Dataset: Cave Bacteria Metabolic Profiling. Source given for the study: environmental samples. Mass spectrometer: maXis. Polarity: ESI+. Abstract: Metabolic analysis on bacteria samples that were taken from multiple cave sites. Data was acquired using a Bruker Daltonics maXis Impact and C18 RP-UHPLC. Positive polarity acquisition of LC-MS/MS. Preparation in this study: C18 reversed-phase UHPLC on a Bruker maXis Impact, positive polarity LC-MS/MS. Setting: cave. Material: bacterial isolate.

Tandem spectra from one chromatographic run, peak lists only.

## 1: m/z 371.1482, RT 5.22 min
106.068 [9.2]
110.070 [9.7]
120.043 [21.5]
130.064 [9.3]
133.038 [26.1]
134.060 [8.3]
148.040 [13.8]
154.077 [7.8]
167.086 [8.7]
183.057 [24.5]
208.086 [14.3]
222.101 [100.0]
223.104 [8.5]
224.084 [8.0]
225.166 [12.6]
236.081 [30.7]
237.079 [10.3]
250.094 [14.6]
267.105 [8.5]
325.144 [14.3]
342.234 [8.2]
353.133 [13.5]

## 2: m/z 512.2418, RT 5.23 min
103.054 [2.3]
110.071 [5.2]
116.069 [2.2]
129.101 [3.4]
130.066 [100.0]
131.067 [10.8]
144.079 [3.6]
156.079 [2.2]
174.092 [3.4]
179.086 [2.7]
211.146 [2.3]
222.098 [2.3]
229.153 [2.2]
236.115 [3.0]
252.078 [2.2]
255.125 [2.4]
283.120 [2.2]
327.182 [2.1]
339.159 [26.6]
340.163 [5.1]
353.176 [2.2]
512.244 [5.0]

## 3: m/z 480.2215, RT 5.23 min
86.100 [3.8]
110.072 [6.3]
120.081 [5.1]
122.073 [4.2]
129.105 [5.1]
143.120 [3.3]
185.071 [12.8]
195.055 [8.0]
213.063 [6.4]
225.078 [5.3]
226.116 [4.9]
238.095 [6.1]
246.129 [3.4]
248.116 [4.8]
249.128 [3.8]
265.128 [4.2]
266.127 [100.0]
267.093 [4.9]
267.133 [21.3]
267.182 [4.3]
293.198 [4.1]
294.122 [10.9]

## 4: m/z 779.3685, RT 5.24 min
118.088 [3.2]
120.080 [2.8]
167.056 [2.5]
183.147 [2.9]
195.111 [2.5]
198.123 [3.9]
226.117 [9.4]
227.115 [2.3]
229.158 [2.3]
230.110 [2.5]
280.143 [67.1]
281.143 [13.2]
303.155 [3.4]
308.138 [100.0]
309.142 [19.1]
355.161 [5.5]
374.173 [2.4]
454.221 [2.3]
455.215 [3.9]
472.237 [18.0]
473.241 [6.0]
533.254 [3.9]

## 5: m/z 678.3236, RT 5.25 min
110.069 [11.2]
116.071 [36.3]
183.149 [100.0]
184.153 [7.2]
195.111 [6.9]
211.143 [89.0]
212.146 [17.1]
226.119 [7.0]
229.150 [11.8]
230.158 [6.5]
240.039 [18.7]
257.063 [6.7]
258.048 [37.9]
266.120 [11.0]
325.127 [96.5]
325.190 [8.2]
326.133 [17.0]
326.206 [26.2]
327.207 [12.2]
353.122 [66.0]
354.125 [11.6]
450.174 [14.1]

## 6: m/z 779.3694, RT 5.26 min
115.087 [4.3]
198.128 [3.8]
211.146 [3.9]
217.116 [4.1]
226.119 [11.2]
227.116 [6.4]
229.128 [4.3]
229.153 [3.6]
230.113 [4.0]
244.123 [3.4]
262.130 [3.6]
280.143 [89.7]
280.190 [3.6]
281.147 [10.7]
308.138 [100.0]
308.207 [3.3]
309.142 [37.7]
310.150 [4.4]
355.159 [3.9]
357.177 [5.4]
472.239 [22.0]
473.238 [13.2]

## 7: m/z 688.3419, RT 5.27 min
110.071 [17.2]
116.069 [25.7]
120.075 [14.2]
156.087 [14.7]
183.150 [58.6]
211.143 [72.2]
212.144 [23.0]
229.155 [14.3]
241.072 [12.2]
245.111 [16.2]
295.175 [11.1]
326.207 [27.0]
335.148 [100.0]
336.151 [32.3]
338.170 [13.0]
363.141 [72.0]
364.149 [18.1]
365.153 [11.4]
440.254 [11.9]
460.198 [19.5]
528.954 [12.3]
602.033 [12.5]

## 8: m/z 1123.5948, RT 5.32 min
171.172 [14.8]
182.099 [12.5]
269.727 [12.5]
295.164 [36.4]
296.165 [21.4]
314.183 [12.5]
344.180 [29.3]
345.191 [18.3]
392.215 [39.6]
393.218 [12.7]
454.220 [19.5]
455.210 [14.1]
472.240 [24.1]
511.290 [35.7]
539.282 [100.0]
542.721 [14.9]
583.325 [49.6]
584.338 [16.7]
652.370 [19.9]
653.381 [41.8]
780.429 [25.7]
975.415 [14.2]

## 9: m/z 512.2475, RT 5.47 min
110.072 [7.3]
120.051 [4.9]
129.103 [11.4]
130.065 [6.7]
136.078 [6.2]
183.072 [5.4]
185.069 [14.2]
212.083 [6.4]
213.069 [13.5]
266.131 [8.6]
274.060 [4.9]
279.081 [5.0]
280.143 [100.0]
281.148 [14.8]
282.147 [5.8]
285.119 [5.8]
307.149 [5.1]
308.137 [16.8]
309.145 [6.8]
314.127 [6.0]
328.161 [5.1]
337.145 [5.9]

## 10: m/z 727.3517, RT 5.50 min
116.070 [19.9]
147.080 [8.0]
183.148 [42.0]
184.148 [6.2]
211.143 [49.3]
211.178 [6.9]
212.143 [13.9]
213.096 [7.8]
229.153 [12.1]
230.113 [7.2]
245.119 [7.9]
279.080 [8.0]
307.081 [14.9]
326.205 [21.4]
327.207 [8.5]
329.216 [7.1]
374.158 [100.0]
375.162 [29.1]
400.179 [7.8]
402.155 [30.1]
403.156 [12.2]
499.209 [8.6]

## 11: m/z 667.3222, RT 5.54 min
84.045 [1.5]
116.070 [1.1]
130.094 [1.1]
166.092 [1.4]
167.060 [2.5]
185.068 [4.5]
195.054 [2.5]
213.066 [2.8]
229.150 [1.8]
264.112 [73.3]
265.115 [14.7]
266.120 [3.4]
292.108 [100.0]
293.110 [16.4]
294.114 [1.8]
356.157 [1.0]
439.172 [1.6]
622.024 [4.5]

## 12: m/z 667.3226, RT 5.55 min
110.068 [1.2]
120.081 [1.4]
129.101 [1.3]
132.104 [1.3]
167.062 [3.6]
185.070 [3.2]
195.051 [4.0]
213.065 [3.3]
213.093 [1.2]
214.082 [1.2]
229.156 [1.7]
230.119 [1.1]
230.165 [1.6]
264.112 [95.7]
265.116 [19.2]
266.120 [1.8]
292.108 [100.0]
293.111 [20.2]
294.112 [3.1]
583.337 [1.2]
622.025 [4.5]
623.031 [1.3]

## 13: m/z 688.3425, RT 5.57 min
86.094 [3.4]
116.070 [17.0]
183.149 [86.8]
184.152 [6.2]
185.160 [2.7]
211.143 [70.0]
212.146 [9.1]
229.152 [12.6]
250.062 [10.6]
267.089 [3.0]
268.071 [30.7]
269.070 [6.9]
326.205 [26.6]
327.206 [5.9]
335.149 [100.0]
336.153 [22.4]
337.152 [3.0]
363.144 [54.5]
364.147 [12.0]
365.148 [3.7]
460.196 [19.2]
461.198 [3.5]

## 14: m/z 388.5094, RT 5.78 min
93.069 [8.7]
110.072 [30.3]
129.101 [22.0]
141.101 [9.3]
147.118 [10.0]
155.118 [8.4]
163.058 [8.2]
167.036 [9.5]
172.978 [8.2]
175.017 [100.0]
176.019 [16.9]
181.025 [8.3]
213.047 [8.3]
227.042 [15.9]
231.077 [23.7]
243.938 [13.7]
247.941 [9.4]
275.065 [13.5]
297.146 [10.2]
331.129 [39.7]
332.133 [9.4]
343.223 [9.6]

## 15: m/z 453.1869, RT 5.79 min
96.061 [12.4]
110.071 [42.7]
114.051 [11.2]
129.107 [17.2]
136.086 [11.4]
139.087 [13.1]
157.135 [10.6]
183.155 [11.2]
184.147 [10.1]
189.128 [16.3]
214.148 [10.6]
271.094 [10.1]
272.125 [11.4]
310.152 [10.3]
319.109 [10.8]
331.216 [14.9]
348.710 [13.1]
362.246 [13.7]
365.199 [10.1]
409.170 [14.9]
411.182 [15.8]
453.185 [100.0]

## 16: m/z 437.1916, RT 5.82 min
84.081 [7.1]
93.044 [7.8]
110.072 [15.4]
120.080 [7.4]
124.014 [7.3]
130.091 [9.0]
145.105 [6.8]
153.119 [7.2]
158.093 [6.9]
169.100 [7.0]
186.129 [7.5]
211.099 [7.6]
211.144 [7.5]
225.016 [7.2]
247.110 [7.1]
263.102 [7.3]
297.157 [8.4]
298.157 [7.2]
310.821 [6.9]
363.183 [7.3]
426.750 [8.2]
437.191 [100.0]

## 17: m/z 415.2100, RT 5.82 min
84.047 [17.2]
84.085 [14.5]
91.054 [19.7]
93.063 [11.6]
95.059 [10.4]
105.070 [11.2]
107.084 [29.0]
110.072 [29.3]
119.085 [100.0]
127.090 [16.5]
129.103 [21.2]
135.081 [22.8]
152.083 [19.3]
158.058 [10.4]
183.150 [17.4]
185.103 [10.6]
201.126 [12.3]
212.078 [10.7]
240.128 [10.9]
244.143 [13.6]
251.150 [11.0]
377.214 [14.2]

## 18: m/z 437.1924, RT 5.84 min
110.077 [5.9]
133.064 [13.8]
136.071 [5.2]
141.101 [5.3]
147.108 [6.8]
153.107 [6.2]
163.087 [5.1]
183.149 [5.6]
201.116 [5.1]
209.086 [7.4]
211.139 [7.7]
217.141 [8.0]
244.154 [5.0]
259.098 [6.0]
272.115 [6.4]
287.134 [5.1]
303.119 [20.7]
304.121 [9.7]
345.133 [6.4]
386.171 [5.2]
411.342 [5.6]
437.192 [100.0]

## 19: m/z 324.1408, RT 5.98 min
93.069 [10.4]
110.068 [15.9]
119.079 [10.1]
123.112 [10.9]
129.018 [10.7]
135.042 [9.8]
135.926 [11.2]
137.066 [9.8]
155.034 [11.8]
157.925 [10.9]
159.122 [9.8]
167.060 [100.0]
168.064 [9.5]
185.070 [75.5]
195.057 [25.3]
197.877 [10.4]
200.802 [9.5]
213.068 [18.0]
224.084 [10.7]
247.043 [10.1]
280.145 [76.6]
281.146 [14.8]

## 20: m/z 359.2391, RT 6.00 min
91.055 [2.3]
110.075 [2.2]
124.078 [2.5]
130.066 [2.1]
133.063 [4.9]
140.048 [3.2]
144.049 [2.3]
156.093 [2.4]
167.060 [17.8]
174.060 [2.1]
185.072 [18.4]
186.072 [4.5]
195.056 [7.1]
213.066 [9.3]
217.225 [2.1]
223.075 [2.3]
296.116 [3.8]
314.126 [8.8]
315.124 [3.0]
357.199 [2.5]
357.261 [3.0]
359.239 [100.0]

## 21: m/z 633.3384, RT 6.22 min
86.100 [5.6]
99.991 [7.7]
116.070 [5.0]
183.151 [18.7]
211.142 [12.0]
213.067 [9.6]
215.144 [5.0]
229.159 [9.2]
252.030 [5.5]
253.151 [6.0]
264.872 [4.9]
280.143 [100.0]
281.145 [21.0]
308.138 [65.7]
309.141 [24.8]
310.152 [6.6]
326.201 [8.3]
349.141 [4.9]
367.294 [5.0]
427.145 [6.0]
437.200 [6.3]
515.229 [5.8]

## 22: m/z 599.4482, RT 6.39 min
136.071 [21.5]
187.113 [12.6]
198.964 [16.5]
241.146 [12.0]
277.122 [12.4]
284.134 [15.7]
295.183 [11.8]
297.198 [12.0]
301.090 [12.0]
309.227 [12.8]
311.161 [12.0]
311.217 [100.0]
315.189 [16.9]
333.199 [13.4]
355.124 [13.0]
405.209 [13.6]
425.106 [14.2]
428.230 [12.8]
434.215 [13.2]
446.453 [13.0]
525.276 [12.2]
558.007 [24.8]

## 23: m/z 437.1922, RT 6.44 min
97.046 [12.5]
107.086 [11.5]
118.921 [9.5]
119.114 [14.4]
129.100 [20.1]
135.080 [11.0]
138.029 [11.8]
178.052 [11.2]
184.060 [10.6]
193.106 [11.2]
211.145 [10.1]
215.086 [10.8]
232.020 [12.7]
245.079 [10.3]
247.149 [10.3]
250.155 [10.0]
283.073 [9.8]
309.159 [10.6]
357.164 [9.6]
413.202 [10.0]
435.513 [11.0]
437.193 [100.0]

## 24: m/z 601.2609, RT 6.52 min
99.993 [5.6]
110.076 [6.1]
120.081 [7.0]
171.106 [5.4]
175.116 [5.3]
187.142 [5.5]
201.120 [5.2]
204.114 [5.2]
221.079 [5.5]
226.171 [5.0]
227.117 [5.5]
274.214 [6.0]
302.142 [5.0]
314.279 [5.3]
327.877 [6.0]
338.175 [5.1]
345.021 [9.4]
363.184 [6.0]
364.159 [5.1]
485.793 [5.5]
495.249 [5.0]
601.260 [100.0]

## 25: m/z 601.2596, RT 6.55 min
104.107 [45.1]
159.087 [32.3]
164.923 [29.9]
215.170 [38.2]
233.135 [32.8]
268.077 [33.3]
273.090 [29.9]
278.142 [30.4]
331.180 [40.2]
340.166 [31.9]
360.130 [41.7]
362.685 [33.8]
367.074 [32.3]
373.074 [29.9]
391.199 [35.3]
392.860 [33.3]
393.227 [30.9]
423.889 [34.8]
428.238 [31.4]
462.778 [30.9]
558.015 [42.7]
601.266 [100.0]

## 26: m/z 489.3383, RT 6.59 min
110.037 [9.0]
110.087 [7.9]
111.076 [5.4]
120.079 [5.6]
158.000 [5.6]
162.908 [6.8]
174.123 [6.0]
179.052 [6.6]
205.137 [5.4]
212.134 [5.9]
214.066 [5.8]
222.017 [6.3]
247.075 [5.5]
251.210 [7.4]
260.192 [6.1]
266.161 [5.4]
289.213 [5.8]
294.268 [6.0]
295.071 [5.8]
353.205 [5.9]
441.536 [6.4]
489.336 [100.0]

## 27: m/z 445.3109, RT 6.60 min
86.093 [5.1]
86.923 [5.1]
129.047 [4.4]
133.104 [4.0]
147.063 [4.4]
149.021 [6.3]
183.056 [4.3]
194.118 [4.2]
194.997 [4.0]
199.146 [4.0]
271.102 [4.9]
276.014 [4.2]
279.154 [5.2]
293.209 [4.2]
300.900 [4.0]
319.168 [4.3]
327.136 [4.3]
330.083 [4.9]
336.153 [4.0]
337.959 [4.6]
367.078 [4.1]
445.312 [100.0]

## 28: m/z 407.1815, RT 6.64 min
80.066 [10.9]
84.080 [11.6]
111.069 [10.9]
121.101 [10.9]
122.881 [11.3]
136.936 [10.8]
147.116 [11.8]
155.100 [11.5]
160.980 [11.5]
167.056 [10.8]
175.113 [19.3]
205.063 [11.1]
221.056 [11.5]
229.125 [14.1]
239.125 [15.6]
261.148 [11.8]
273.099 [10.9]
278.140 [19.8]
296.148 [30.4]
302.198 [11.3]
346.723 [11.5]
407.181 [100.0]

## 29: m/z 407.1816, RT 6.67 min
110.068 [10.5]
111.078 [10.5]
128.984 [9.7]
132.990 [11.8]
134.083 [10.7]
139.115 [12.3]
149.105 [13.1]
158.994 [9.9]
174.900 [9.4]
190.032 [10.8]
190.060 [11.0]
210.993 [9.4]
216.072 [9.4]
219.057 [9.2]
220.997 [10.5]
224.977 [10.0]
233.995 [11.0]
242.122 [9.4]
283.267 [10.0]
311.015 [11.8]
389.126 [9.6]
407.179 [100.0]

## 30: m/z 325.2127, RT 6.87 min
81.074 [14.2]
95.084 [15.5]
105.073 [13.7]
109.067 [9.9]
112.079 [11.9]
122.045 [11.1]
125.094 [10.6]
148.055 [10.9]
159.118 [12.7]
173.049 [14.2]
176.085 [9.8]
185.028 [12.9]
191.017 [10.2]
206.152 [9.8]
207.951 [11.2]
220.808 [10.4]
221.091 [10.2]
225.073 [10.4]
272.190 [10.1]
279.124 [9.8]
305.166 [14.6]
325.211 [100.0]

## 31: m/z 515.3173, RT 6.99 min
80.949 [2.8]
98.061 [3.1]
102.049 [2.7]
138.067 [2.6]
156.010 [2.6]
163.009 [2.7]
180.999 [2.7]
186.102 [2.7]
196.097 [3.4]
198.135 [2.7]
217.178 [2.7]
233.023 [3.4]
233.190 [11.0]
234.188 [3.6]
280.158 [3.9]
281.157 [3.0]
285.016 [3.2]
293.067 [2.7]
329.012 [2.8]
459.327 [3.6]
510.997 [2.7]
515.317 [100.0]

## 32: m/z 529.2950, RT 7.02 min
126.088 [8.3]
161.063 [8.8]
172.065 [9.7]
177.028 [9.7]
185.159 [8.9]
220.861 [7.4]
227.195 [10.3]
229.154 [12.7]
247.234 [8.9]
251.131 [8.4]
267.287 [8.8]
281.140 [8.9]
302.160 [9.4]
318.103 [7.9]
333.160 [7.5]
354.341 [11.5]
358.846 [8.3]
395.277 [9.0]
455.228 [11.7]
500.336 [8.7]
512.284 [7.4]
529.294 [100.0]

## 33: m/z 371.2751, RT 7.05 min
83.084 [5.2]
103.060 [4.0]
108.090 [4.0]
109.104 [6.3]
110.099 [4.2]
126.971 [4.4]
132.106 [4.4]
137.087 [4.7]
151.114 [5.4]
175.116 [4.1]
175.151 [4.8]
176.978 [4.3]
221.159 [4.2]
245.225 [5.6]
246.943 [3.9]
283.266 [4.1]
285.120 [4.4]
310.940 [4.3]
328.233 [10.5]
331.942 [4.0]
341.221 [4.4]
371.275 [100.0]

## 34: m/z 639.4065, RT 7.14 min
86.098 [2.1]
127.047 [2.2]
132.987 [2.5]
133.090 [3.4]
155.066 [2.4]
155.110 [2.1]
216.063 [2.2]
227.162 [2.5]
261.049 [2.2]
289.240 [2.1]
291.218 [2.0]
301.144 [2.4]
333.160 [2.2]
342.075 [2.1]
350.137 [2.2]
361.272 [2.3]
363.173 [2.1]
365.132 [3.2]
386.672 [2.1]
573.338 [2.3]
604.751 [2.0]
639.406 [100.0]

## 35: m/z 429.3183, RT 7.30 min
85.100 [1.9]
95.084 [1.6]
111.076 [1.8]
112.071 [1.8]
114.058 [1.7]
132.043 [1.5]
143.127 [2.5]
157.097 [1.5]
169.064 [2.0]
191.139 [1.5]
203.073 [1.5]
228.176 [1.8]
241.041 [1.7]
244.122 [1.5]
322.229 [1.8]
324.325 [4.3]
335.169 [1.5]
337.190 [2.3]
355.189 [2.1]
361.150 [1.6]
419.009 [1.7]
429.317 [100.0]

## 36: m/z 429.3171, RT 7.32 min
98.992 [3.5]
102.065 [4.4]
130.051 [3.2]
132.120 [3.8]
142.987 [3.9]
174.089 [3.2]
187.104 [3.9]
209.126 [3.1]
228.158 [5.6]
233.133 [3.0]
260.975 [3.6]
273.024 [3.0]
320.131 [3.0]
324.322 [11.5]
325.329 [5.0]
338.201 [3.0]
342.745 [2.9]
358.228 [3.6]
375.316 [3.0]
398.737 [3.2]
402.198 [3.5]
429.316 [100.0]

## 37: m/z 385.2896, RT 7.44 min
81.070 [3.1]
107.067 [3.0]
129.106 [3.5]
140.066 [2.6]
144.063 [3.5]
165.084 [3.1]
169.131 [3.2]
174.123 [3.4]
185.871 [3.6]
186.990 [3.1]
203.053 [2.8]
217.190 [3.3]
231.040 [3.1]
233.133 [2.7]
243.761 [3.9]
249.103 [3.1]
259.154 [3.6]
324.331 [3.7]
327.226 [14.9]
327.263 [3.2]
339.697 [2.7]
385.291 [100.0]

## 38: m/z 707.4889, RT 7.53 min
89.050 [2.6]
102.051 [2.3]
133.090 [2.6]
134.091 [2.1]
188.108 [2.1]
247.031 [2.6]
300.797 [2.1]
321.232 [2.7]
328.224 [2.7]
345.241 [2.1]
350.270 [2.6]
365.196 [2.1]
373.186 [2.1]
410.101 [2.0]
410.206 [2.5]
428.230 [2.1]
462.227 [2.0]
489.309 [2.2]
620.935 [2.8]
622.042 [2.9]
644.027 [2.1]
707.489 [100.0]

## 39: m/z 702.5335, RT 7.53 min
89.060 [31.2]
131.070 [9.6]
133.087 [100.0]
158.966 [9.9]
177.113 [15.2]
217.087 [9.6]
221.138 [18.9]
291.131 [9.5]
291.237 [14.6]
309.190 [12.7]
321.232 [12.2]
327.223 [27.1]
333.204 [10.0]
347.112 [9.3]
356.234 [10.0]
395.240 [9.5]
397.256 [12.1]
453.817 [9.9]
503.304 [61.3]
631.096 [10.7]
644.029 [11.4]
702.533 [24.6]

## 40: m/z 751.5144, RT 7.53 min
81.070 [13.2]
133.075 [8.6]
162.915 [10.6]
212.099 [11.1]
234.141 [9.4]
244.134 [14.8]
247.210 [19.3]
257.120 [9.3]
269.113 [8.9]
283.262 [9.6]
291.252 [10.8]
297.030 [9.2]
327.226 [13.5]
327.280 [8.7]
367.144 [9.9]
430.186 [8.9]
443.208 [9.4]
462.288 [9.4]
497.819 [9.7]
625.327 [9.2]
671.852 [11.4]
751.512 [100.0]

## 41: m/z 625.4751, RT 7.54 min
245.935 [1.9]
289.943 [2.0]
311.946 [2.2]
327.230 [7.0]
328.231 [2.6]
329.959 [2.0]
331.954 [2.8]
393.969 [4.3]
413.973 [2.7]
415.971 [3.7]
455.987 [2.9]
457.981 [3.1]
475.991 [4.7]
477.987 [8.0]
478.989 [3.1]
540.004 [13.3]
541.005 [6.1]
558.017 [5.3]
559.018 [2.2]
622.028 [100.0]
623.030 [51.0]
623.119 [1.8]

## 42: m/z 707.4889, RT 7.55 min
80.949 [3.0]
98.092 [2.9]
133.082 [5.2]
155.044 [3.3]
161.094 [3.7]
163.050 [3.0]
230.110 [3.4]
244.117 [3.0]
256.266 [3.5]
267.108 [3.2]
277.215 [2.9]
283.255 [4.0]
285.820 [3.1]
322.245 [2.9]
327.231 [3.6]
382.750 [3.1]
551.107 [3.0]
672.238 [3.1]
673.723 [3.1]
675.390 [3.5]
704.537 [3.4]
707.488 [100.0]

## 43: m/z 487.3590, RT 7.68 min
105.067 [0.9]
120.075 [1.1]
128.109 [0.9]
130.013 [1.0]
137.136 [1.0]
153.097 [0.8]
184.892 [0.9]
234.117 [0.8]
264.012 [0.8]
305.153 [1.6]
307.208 [0.8]
313.205 [0.9]
315.026 [0.8]
327.230 [1.3]
354.169 [0.8]
362.772 [0.8]
386.055 [0.9]
392.144 [0.8]
439.671 [1.1]
472.989 [1.0]
481.300 [0.9]
487.359 [100.0]

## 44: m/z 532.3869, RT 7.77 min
90.981 [29.9]
97.065 [25.1]
99.077 [24.0]
117.094 [34.3]
132.882 [26.6]
162.046 [23.2]
165.092 [27.3]
208.166 [24.7]
209.122 [24.7]
229.155 [28.4]
239.092 [27.7]
253.119 [24.4]
271.159 [30.6]
291.238 [24.0]
298.261 [24.7]
321.231 [33.6]
399.428 [24.0]
409.178 [23.6]
443.200 [23.6]
488.390 [23.6]
490.950 [23.6]
532.386 [100.0]

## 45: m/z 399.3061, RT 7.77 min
95.082 [8.1]
110.108 [11.7]
114.970 [15.1]
115.961 [10.0]
126.955 [12.1]
131.049 [8.1]
131.978 [8.1]
133.977 [9.5]
159.082 [8.4]
166.997 [8.0]
183.099 [7.8]
201.022 [8.7]
201.131 [8.5]
207.986 [10.7]
211.053 [8.1]
278.965 [7.8]
284.208 [8.1]
285.060 [9.0]
316.959 [8.4]
343.221 [9.4]
376.171 [9.2]
399.307 [100.0]

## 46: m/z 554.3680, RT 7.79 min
117.092 [18.6]
125.103 [9.9]
153.141 [10.8]
160.063 [10.3]
161.094 [12.9]
200.872 [13.1]
230.114 [12.3]
242.057 [10.0]
244.128 [10.5]
290.135 [11.1]
301.140 [20.0]
304.254 [10.5]
315.217 [10.0]
347.090 [11.0]
354.343 [12.8]
357.251 [10.7]
372.241 [17.9]
377.194 [10.3]
389.256 [28.1]
447.292 [13.1]
469.740 [10.2]
554.368 [100.0]

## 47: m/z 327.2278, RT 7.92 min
86.096 [14.8]
93.075 [14.2]
95.081 [9.4]
109.100 [13.2]
119.086 [10.4]
123.115 [9.9]
135.077 [8.8]
137.129 [10.1]
145.067 [9.6]
165.079 [10.4]
167.121 [8.9]
169.087 [9.5]
169.134 [9.6]
181.108 [10.8]
182.043 [8.9]
188.155 [10.4]
189.173 [11.1]
221.136 [8.9]
240.110 [9.8]
285.285 [9.6]
325.216 [22.5]
327.228 [100.0]

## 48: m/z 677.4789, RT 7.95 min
130.065 [2.0]
141.077 [2.1]
142.030 [2.2]
173.137 [2.2]
178.119 [2.0]
247.913 [2.1]
268.175 [2.4]
305.241 [3.2]
310.146 [2.3]
343.220 [3.8]
347.153 [2.1]
347.216 [2.1]
349.232 [2.0]
350.264 [2.1]
351.176 [2.3]
351.250 [8.5]
427.696 [2.1]
577.730 [2.1]
589.471 [2.1]
615.401 [2.4]
675.422 [2.3]
677.481 [100.0]

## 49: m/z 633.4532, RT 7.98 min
139.075 [1.8]
158.919 [1.8]
177.025 [1.8]
194.124 [1.8]
245.135 [1.9]
255.144 [1.8]
286.838 [1.9]
301.138 [1.9]
302.154 [1.9]
305.295 [2.0]
311.228 [2.0]
321.244 [2.7]
327.231 [2.7]
329.248 [5.4]
351.251 [7.5]
399.281 [1.8]
554.304 [1.7]
562.316 [1.7]
581.017 [2.0]
596.907 [1.9]
631.316 [1.9]
633.453 [100.0]

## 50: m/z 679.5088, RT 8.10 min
87.045 [2.0]
109.105 [1.6]
296.979 [2.3]
305.244 [10.1]
306.243 [3.9]
347.215 [1.7]
347.255 [2.6]
349.273 [3.8]
350.263 [2.0]
351.194 [2.1]
351.249 [100.0]
352.252 [27.8]
353.264 [9.5]
376.260 [2.2]
387.153 [2.5]
420.059 [1.8]
446.088 [1.6]
497.272 [1.9]
519.266 [5.1]
520.275 [2.0]
560.484 [1.7]
677.480 [2.7]

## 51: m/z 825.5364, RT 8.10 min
163.911 [1.6]
305.245 [5.6]
316.103 [1.8]
318.965 [1.5]
347.994 [1.7]
349.268 [1.8]
351.249 [35.8]
351.318 [2.4]
352.253 [6.6]
353.270 [4.5]
363.176 [1.5]
441.216 [4.4]
442.210 [2.0]
461.368 [1.6]
493.305 [2.0]
497.278 [100.0]
498.281 [26.6]
498.349 [1.8]
499.284 [3.9]
515.282 [2.5]
519.255 [3.9]
520.266 [2.2]

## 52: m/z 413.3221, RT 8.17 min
95.084 [5.1]
98.059 [5.8]
118.974 [4.9]
123.120 [6.2]
124.058 [5.1]
131.083 [4.9]
135.077 [6.2]
137.074 [5.1]
162.908 [7.7]
184.076 [6.2]
197.154 [5.0]
203.147 [5.4]
265.160 [6.3]
302.143 [5.9]
308.115 [4.8]
309.205 [5.9]
327.080 [9.7]
328.082 [7.4]
368.218 [4.8]
396.161 [6.1]
410.464 [4.9]
413.321 [100.0]

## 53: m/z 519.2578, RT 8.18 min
95.086 [13.0]
161.094 [11.7]
181.130 [11.6]
195.066 [10.8]
233.141 [10.5]
241.069 [10.3]
248.896 [10.9]
251.042 [26.2]
252.055 [10.9]
258.186 [16.0]
281.167 [10.0]
307.106 [43.2]
308.113 [10.3]
310.317 [10.8]
345.219 [27.5]
346.217 [10.9]
352.265 [11.3]
353.265 [11.4]
363.171 [45.6]
364.172 [13.5]
419.239 [11.4]
519.258 [100.0]

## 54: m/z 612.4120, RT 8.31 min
99.079 [13.9]
119.086 [11.1]
137.106 [11.5]
218.122 [9.7]
239.055 [10.5]
255.151 [12.0]
284.826 [10.0]
296.674 [10.1]
303.187 [9.7]
327.229 [27.0]
327.275 [13.0]
331.251 [15.4]
335.144 [13.1]
337.101 [9.8]
357.232 [14.0]
432.291 [10.1]
447.296 [12.8]
448.284 [9.8]
505.336 [11.2]
506.343 [14.7]
609.339 [10.1]
612.410 [100.0]

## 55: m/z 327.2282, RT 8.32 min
79.053 [9.8]
81.070 [14.1]
107.082 [8.1]
109.096 [9.5]
131.085 [8.6]
146.079 [9.3]
150.054 [8.3]
161.096 [11.9]
163.149 [9.3]
179.086 [9.2]
188.119 [9.6]
218.866 [10.4]
236.150 [10.2]
251.172 [8.9]
270.148 [8.3]
277.910 [8.3]
281.240 [9.5]
285.276 [14.6]
297.304 [9.5]
324.316 [9.8]
325.211 [25.8]
327.227 [100.0]

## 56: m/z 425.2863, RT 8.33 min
95.082 [12.4]
127.108 [8.8]
150.028 [9.4]
153.021 [9.9]
155.088 [9.4]
158.023 [9.3]
172.143 [10.2]
174.998 [9.8]
179.145 [9.4]
185.013 [13.5]
187.063 [8.8]
193.158 [9.4]
201.036 [9.9]
201.095 [11.9]
202.111 [9.8]
219.139 [10.1]
301.141 [9.6]
343.139 [9.8]
381.289 [10.4]
385.274 [8.9]
399.055 [11.5]
425.283 [100.0]

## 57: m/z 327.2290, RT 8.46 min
95.084 [12.2]
96.089 [15.9]
101.093 [9.6]
107.083 [9.8]
108.092 [11.8]
110.103 [11.7]
126.108 [11.7]
141.065 [9.6]
151.148 [10.1]
163.151 [13.4]
170.148 [9.8]
183.120 [9.6]
191.045 [9.8]
211.070 [9.9]
213.128 [10.5]
227.141 [12.5]
229.204 [9.4]
238.928 [9.8]
261.097 [9.8]
307.169 [12.4]
312.182 [10.8]
327.226 [100.0]

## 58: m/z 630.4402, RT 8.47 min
87.047 [29.2]
108.087 [36.7]
117.091 [50.7]
137.108 [30.0]
157.123 [46.3]
175.129 [34.8]
283.265 [31.1]
284.262 [59.6]
285.288 [30.0]
301.138 [81.1]
313.196 [34.1]
321.252 [37.4]
327.231 [86.3]
331.206 [65.6]
351.254 [53.0]
352.264 [30.7]
365.127 [26.3]
389.249 [47.0]
447.288 [100.0]
505.339 [51.9]
563.376 [28.5]
621.414 [28.9]

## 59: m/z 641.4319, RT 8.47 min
89.061 [7.1]
133.086 [10.9]
177.117 [5.6]
186.123 [6.3]
221.141 [6.2]
280.238 [7.4]
286.034 [5.8]
309.212 [6.6]
314.202 [6.1]
315.181 [5.7]
324.867 [6.9]
337.113 [6.4]
344.226 [7.8]
353.229 [6.1]
355.270 [7.1]
359.211 [5.7]
389.246 [5.8]
442.304 [5.9]
443.266 [7.4]
448.312 [6.0]
505.337 [13.5]
641.434 [100.0]

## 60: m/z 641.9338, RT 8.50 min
101.093 [14.3]
117.092 [14.9]
166.936 [14.1]
186.140 [13.5]
240.877 [12.9]
256.247 [16.6]
264.836 [12.9]
301.141 [18.5]
327.230 [12.9]
327.664 [15.1]
328.230 [13.5]
331.211 [15.1]
332.217 [15.6]
353.249 [14.3]
363.784 [13.1]
389.254 [14.5]
447.296 [22.4]
507.336 [13.3]
512.197 [14.1]
563.386 [14.3]
583.367 [14.3]
641.935 [100.0]
